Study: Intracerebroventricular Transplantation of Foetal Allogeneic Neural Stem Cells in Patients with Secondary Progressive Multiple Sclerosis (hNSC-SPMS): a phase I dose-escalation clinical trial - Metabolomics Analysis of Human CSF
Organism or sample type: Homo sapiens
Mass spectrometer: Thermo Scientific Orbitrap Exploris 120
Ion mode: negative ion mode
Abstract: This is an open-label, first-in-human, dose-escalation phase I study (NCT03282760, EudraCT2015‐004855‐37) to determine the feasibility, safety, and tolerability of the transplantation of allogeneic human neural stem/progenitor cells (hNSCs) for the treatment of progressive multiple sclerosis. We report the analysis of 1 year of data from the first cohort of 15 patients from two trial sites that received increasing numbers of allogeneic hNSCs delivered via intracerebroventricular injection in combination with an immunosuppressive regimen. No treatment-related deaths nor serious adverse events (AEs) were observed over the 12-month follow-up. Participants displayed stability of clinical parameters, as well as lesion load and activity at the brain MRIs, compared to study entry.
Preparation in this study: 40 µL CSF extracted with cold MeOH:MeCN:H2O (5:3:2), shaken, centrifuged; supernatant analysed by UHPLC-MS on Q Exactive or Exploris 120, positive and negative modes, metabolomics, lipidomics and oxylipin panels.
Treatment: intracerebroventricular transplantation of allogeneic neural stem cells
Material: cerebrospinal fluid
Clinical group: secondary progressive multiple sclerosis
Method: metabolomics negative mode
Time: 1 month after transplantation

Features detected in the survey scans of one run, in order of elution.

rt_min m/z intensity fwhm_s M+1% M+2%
0.79 775.9498 1.2e5 2 - -
0.79 638.9471 9.1e5 6 51 -
0.79 786.9221 7.0e5 6 - -
0.79 611.9431 6.5e5 6 - -
0.79 610.9353 5.7e5 1 - -
0.79 802.9536 5.5e5 5 - -
0.79 557.9535 4.9e5 5 - -
0.79 613.9600 4.5e5 6 - -
0.79 320.9971 4.1e5 8 - -
0.79 531.9569 3.7e5 6 - -
0.79 543.9378 3.4e5 6 - -
0.79 738.9130 3.3e5 4 - -
0.79 529.9402 3.1e5 5 - -
0.79 734.9485 3.0e5 3 - -
0.79 660.9315 2.8e5 5 - -
0.79 563.9336 2.8e5 5 - -
0.79 733.9404 2.7e5 5 - -
0.79 813.9070 2.7e5 5 - -
0.79 643.9844 2.7e5 7 - -
0.79 721.9570 2.6e5 5 - -
0.79 739.9202 2.6e5 5 - -
0.79 555.9180 2.6e5 5 - -
0.79 753.9366 2.4e5 4 - -
0.79 758.9091 2.3e5 5 - -
0.79 227.1013 2.2e5 5 - -
0.79 369.9801 2.2e5 7 - -
0.79 668.9774 2.1e5 3 - -
0.79 791.8955 2.1e5 4 - -
0.79 672.9707 2.0e5 5 - -
0.79 507.9268 2.0e5 4 - -
0.79 566.4707 2.0e5 3 - -
0.79 607.9496 1.9e5 2 - -
0.79 669.8984 1.9e5 2 - -
0.79 869.9301 1.9e5 2 - -
0.79 429.0233 1.6e5 2 - -
0.79 471.0342 1.5e5 3 - -
0.79 241.0565 1.3e5 3 - -
0.79 701.9322 1.3e5 2 - -
0.79 437.9677 1.2e5 2 - -
0.79 113.9890 1.1e5 3 - -
